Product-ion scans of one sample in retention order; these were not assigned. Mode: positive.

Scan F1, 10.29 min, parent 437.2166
S [>20%]:
123.0794 165.0146 184.8879 259.1198 285.9867 320.8596 372.1646 379.8990 406.2067 417.1544 421.2417 435.2275 435.3426

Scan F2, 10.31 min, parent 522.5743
S [>20%]:
116.1042 158.9707 184.8904 210.1163 252.8752 252.8974 270.3144 271.3230 294.0025 298.3354 317.9081 320.8579 320.9781 327.2198 377.2272 383.7845 388.8493 406.8450 417.0450 431.8140 437.1700 456.8414 458.8388 470.2408 486.2798 490.7890 504.5530 518.5482 519.7999 519.9406 520.1539 520.5502 520.5816

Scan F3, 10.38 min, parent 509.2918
S [>20%]:
306.8971 308.8904 506.5613 507.3243
M [5-20%]:
140.9551 156.0760 158.9612 173.0755 213.9919 226.9520 232.1269 265.9674 268.2995 273.0311 303.1547 304.9663 305.1576 314.7938 374.8816 375.9266 385.0148 396.4158 401.9432 406.2603 421.2146 428.3028 439.2587 441.2954 442.3033 449.7829 492.4143 505.8250

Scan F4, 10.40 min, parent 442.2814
S [>20%]:
173.0808 189.0278 276.1247 306.8951 306.9229 341.1186 342.2775 357.2477 371.8510 373.1417 376.9770 406.7237 439.2409 439.3504 440.2756 440.4525

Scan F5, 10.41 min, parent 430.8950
S [>20%]:
226.9516 429.3153
M [5-20%]:
158.9670 227.9525 228.9536 362.9250 415.2579 428.2857 429.2457
W [<5%]:
90.9751 180.9797 184.8830 227.0033 252.8772 259.0692 291.1740 293.2494 294.2147 294.9390 309.2808 315.1009 316.1619 362.8781 371.2292 388.8553 397.2285 403.8125 412.9790 416.2518 427.2775 429.1555

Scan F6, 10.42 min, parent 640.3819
S [>20%]:
132.9894 158.9626 174.9527 226.9507 244.8506 261.1010 287.1454 287.8214 311.3090 321.1499 333.2134 341.8907 347.1773 364.9250 372.1655 378.8998 401.9349 415.1944 422.8784 427.8206 433.4046 459.2875 469.9225 473.2419 513.2465 569.3165 569.3702 570.3190 573.7670 607.3599 617.3976 621.6779 637.3530 637.4686 637.5617 638.3986

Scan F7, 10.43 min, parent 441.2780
S [>20%]:
158.9609 171.0051 255.0832 265.9569 297.9955 306.8937 317.1495 357.1456 362.3438 371.1571 373.1104 385.2525 394.8870 401.2884 406.2155 437.3079 438.2398 438.4991 438.5282 439.2150 439.5105 439.7419

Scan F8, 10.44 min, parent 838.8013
S [>20%]:
226.9516 362.9212 498.8962 566.8832 634.8724
M [5-20%]:
90.9750 147.0763 158.9649 226.9851 227.9567 228.9504 230.9303 242.9233 254.9465 294.9328 301.1683 312.8153 374.9002 399.8066 403.2164 430.9159 432.6545 455.9490 463.8410 469.9155 495.5543 585.4630 592.8156 655.8094 677.9303 684.7412 702.8634 702.9171 703.8616 775.5662 803.7537

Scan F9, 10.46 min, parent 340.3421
S [>20%]:
88.0786 135.0121 147.0667 184.8882 185.8855 186.8963 213.1800 256.8536 301.2166 338.3336 338.3849

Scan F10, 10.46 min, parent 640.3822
S [>20%]:
139.0708 189.0822 197.9695 214.1197 221.9960 225.1118 226.9504 251.7658 265.9616 283.2642 284.2630 284.9547 287.0854 335.1779 336.2537 372.1652 404.9047 432.9070 473.0595 488.2354 502.9900 506.9930 507.8090 527.3513 547.6304 553.2982 554.3113 569.3105 570.3114 572.9419 573.0944 575.3694 606.9032 635.8107 637.3380 637.4178

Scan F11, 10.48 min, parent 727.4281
S [>20%]:
144.0556 158.9616 197.9753 205.1010 226.9546 252.8764 265.9604 282.9661 296.1981 308.1861 311.1983 320.8635 333.9404 340.8095 364.9325 387.1458 401.9348 430.9178 434.9058 441.2929 454.4801 459.0144 461.0379 524.2892 526.8351 526.8901 592.8126 659.3571 660.5126 674.4166 689.7507 713.3621 724.5200 725.4240 725.5195 725.7913

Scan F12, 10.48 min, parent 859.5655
S [>20%]:
441.2972 442.3011
M [5-20%]:
135.0030 184.8829 189.0468 226.9494 294.9320 297.0002 313.1712 315.1479 337.8874 362.9808 404.9131 427.2855 438.4970 439.2756 441.2419 443.2593 443.3002 455.2654 456.8368 482.3171 536.7769 592.8063 650.6923 686.7066 857.4841
W [<5%]:
316.1722 350.9628 385.1668 397.3274 446.8031 472.8868 719.8676 814.6758 849.8023

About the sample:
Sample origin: Cyanobacteria
Acquired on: maXis
Preparation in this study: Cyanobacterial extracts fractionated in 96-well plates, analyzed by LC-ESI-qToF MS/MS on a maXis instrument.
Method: LC-ESI-qToF MS/MS, maXis
Title: Cyanobacteria
Accession: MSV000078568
